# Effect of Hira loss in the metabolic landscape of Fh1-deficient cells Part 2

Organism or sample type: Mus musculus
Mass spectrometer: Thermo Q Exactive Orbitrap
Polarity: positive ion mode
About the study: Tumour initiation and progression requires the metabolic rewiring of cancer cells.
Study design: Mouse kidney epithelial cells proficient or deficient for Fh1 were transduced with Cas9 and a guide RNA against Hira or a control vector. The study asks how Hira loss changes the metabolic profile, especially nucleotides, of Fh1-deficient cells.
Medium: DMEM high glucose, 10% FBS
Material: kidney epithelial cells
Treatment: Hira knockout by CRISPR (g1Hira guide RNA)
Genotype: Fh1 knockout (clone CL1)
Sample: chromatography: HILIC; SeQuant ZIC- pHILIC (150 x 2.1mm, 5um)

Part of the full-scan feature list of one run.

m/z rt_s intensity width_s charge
136.070 463 2.4e5 6 -
168.069 463 1.8e5 19 -
122.060 463 1.4e5 10 -
318.154 463 1.4e5 9 -
182.073 464 1.3e6 25 -
102.128 464 1.3e6 13 -
120.052 464 4.6e5 26 -
164.070 464 4.5e5 31 -
212.065 464 2.8e5 30 -
212.180 464 2.0e5 25 -
182.016 464 1.7e5 13 -
119.068 464 1.5e5 15 -
182.057 465 4.2e5 17 -
88.076 465 3.6e5 14 -
182.147 465 3.1e5 21 -
182.108 465 2.7e5 17 -
182.012 465 2.2e5 6 -
146.122 469 1.7e5 15 -
158.154 471 2.7e5 45 -
182.058 471 1.6e5 10 -
147.115 471 1.5e5 10 -
87.044 474 6.5e5 11 -
79.229 476 3.1e5 16 -
212.105 478 5.3e5 13 -
212.078 478 1.4e5 9 -
144.102 479 5.2e5 24 1
79.228 482 4.2e5 23 -
79.228 482 2.7e5 24 -
212.105 485 3.2e5 10 -
604.065 489 2.5e5 25 -
470.558 489 1.6e5 9 -
98.984 490 3.5e5 15 -
419.552 490 2.9e5 25 -
442.059 492 1.0e6 33 -
104.071 492 8.6e5 11 -
450.048 492 8.1e5 34 -
79.007 492 4.1e5 25 -
608.059 492 3.4e5 21 -
88.076 492 2.0e5 9 -
549.064 492 1.9e5 15 -
498.057 492 1.7e5 24 -
364.552 492 1.6e5 23 -
366.549 492 1.4e5 20 -
711.569 492 1.3e5 24 -
710.070 493 9.0e5 32 -
609.057 493 7.3e5 32 1
556.054 493 6.5e5 30 -
445.054 493 4.8e5 29 -
606.061 493 4.4e5 15 -
79.006 493 3.1e5 25 -
473.553 493 2.3e5 19 -
78.785 493 1.8e5 30 -
502.050 493 1.5e5 23 -
526.556 493 1.3e5 10 -
551.061 494 9.7e5 25 -
447.051 494 3.7e5 25 -
344.042 494 2.6e5 27 -
472.555 494 2.4e5 20 -
720.055 494 2.3e5 34 -
871.078 494 1.9e5 15 -
552.559 494 1.8e5 16 -
558.051 494 1.5e5 23 -
337.051 494 1.5e5 35 -
232.043 494 1.4e5 23 -
716.061 495 1.3e6 33 -
283.050 495 7.6e5 32 -
389.056 495 4.7e5 35 -
873.074 495 2.5e5 20 -
392.051 495 1.6e5 23 -
548.065 495 1.3e5 25 -
554.057 497 1.5e6 25 1
553.058 497 1.4e6 23 -
391.053 497 1.2e6 35 -
342.044 497 1.1e6 32 -
287.044 497 7.0e5 34 -
874.073 497 3.2e5 19 1
181.037 497 2.6e5 37 -
452.044 497 2.5e5 35 -
397.044 497 2.0e5 29 -
417.555 497 2.0e5 28 -
601.069 497 1.6e5 23 -
443.057 497 1.5e5 8 -
449.048 497 1.5e5 23 -
336.053 498 1.6e6 32 -
503.051 498 1.3e6 38 -
607.060 498 1.2e6 33 -
605.063 498 1.2e6 33 -
393.050 498 1.1e6 32 -
285.047 498 1.1e6 33 -
721.054 498 1.1e6 35 -
495.063 498 1.1e6 40 1
179.040 498 7.9e5 30 -
658.066 498 7.7e5 34 -
550.063 498 7.6e5 27 -
177.043 498 7.5e5 34 -
603.066 498 7.4e5 30 -
395.047 498 6.1e5 32 -
79.229 498 5.4e5 16 -
505.048 498 4.8e5 35 -
656.069 498 4.5e5 33 1
79.451 498 4.3e5 28 -
79.007 498 4.2e5 5 -
664.056 498 3.6e5 30 -
723.051 498 3.2e5 25 -
611.054 498 3.1e5 33 -
79.450 498 3.0e5 25 -
418.553 498 2.3e5 27 -
420.550 498 2.2e5 21 -
289.041 498 2.2e5 34 -
500.053 498 2.0e5 28 -
471.556 498 1.9e5 18 -
713.565 498 1.9e5 23 -
79.673 498 1.9e5 30 -
872.076 498 1.9e5 20 -
557.052 498 1.8e5 24 -
365.550 498 1.6e5 23 -
79.671 498 1.5e5 25 -
416.556 498 1.3e5 25 -
660.063 499 8.2e5 40 -
662.060 499 6.1e5 33 -
339.048 499 2.4e5 28 -
712.566 499 1.4e5 24 -
175.108 502 1.4e6 4 -
129.055 502 6.4e5 18 -
165.076 502 5.3e5 8 -
147.065 502 3.6e5 19 -
111.044 502 2.6e5 8 -
79.021 503 9.4e5 34 -
98.984 503 4.6e5 8 -
212.112 503 3.3e5 11 -
243.109 503 2.6e5 8 -
177.087 503 2.6e5 8 -
200.113 503 1.9e5 6 -
364.117 503 1.9e5 6 -
261.144 503 1.7e5 9 -
274.092 503 1.5e5 5 -
234.108 503 1.5e5 8 -
212.086 504 1.0e6 19 -
147.022 504 9.2e5 9 -
118.086 504 8.8e5 20 -
212.105 504 7.6e5 10 -
193.095 504 3.4e5 6 -
183.043 504 3.3e5 10 -
212.124 504 2.8e5 8 -
212.178 504 2.3e5 20 -
193.134 504 2.0e5 54 -
114.055 504 1.3e5 13 -
151.053 505 1.6e6 11 1
131.081 505 9.5e5 13 -
313.175 505 3.8e5 73 -
306.129 505 2.4e5 14 -
292.035 505 2.3e5 29 -
212.074 505 2.1e5 20 -
198.089 505 1.9e5 7 -
256.165 505 1.8e5 49 -
212.069 505 1.3e5 8 -
333.169 507 3.8e5 44 -
416.156 507 2.9e5 10 -
400.244 508 6.2e5 73 -
240.142 508 3.9e5 53 -
328.153 509 5.2e5 13 1
188.035 509 2.9e5 13 -
377.141 509 2.9e5 11 -
318.129 509 2.0e5 11 -
332.185 509 2.0e5 52 -
270.148 509 1.7e5 9 -
425.178 509 1.5e5 63 -
322.154 509 1.4e5 37 -
441.200 509 1.4e5 6 -
102.128 510 1.2e6 5 -
148.097 510 8.9e5 16 -
197.089 510 7.0e5 13 -
241.154 510 6.2e5 55 -
136.062 510 5.1e5 74 -
88.076 510 5.1e5 13 -
130.086 510 3.3e5 20 -
279.159 510 2.9e5 81 -
386.195 510 2.7e5 14 -
149.027 510 2.7e5 11 -
129.102 510 1.5e5 19 -
114.091 512 1.1e6 132 -
79.021 512 9.9e5 13 -
274.187 512 5.2e5 26 1
230.113 512 4.7e5 16 -
276.196 512 4.5e5 48 1
158.081 512 2.2e5 49 -
249.108 512 2.1e5 11 -
76.039 512 1.7e5 18 -
118.063 512 1.6e5 18 -
100.039 513 2.7e5 19 -
112.076 513 1.8e5 18 -
408.177 513 1.4e5 13 -
88.076 514 5.6e5 9 -
305.251 514 2.6e5 256 -
99.055 514 2.4e5 26 -
139.050 514 1.5e5 46 -
107.070 514 1.4e5 18 -
117.070 514 1.4e5 14 -
132.065 516 7.4e5 19 -
98.983 516 5.5e5 5 -
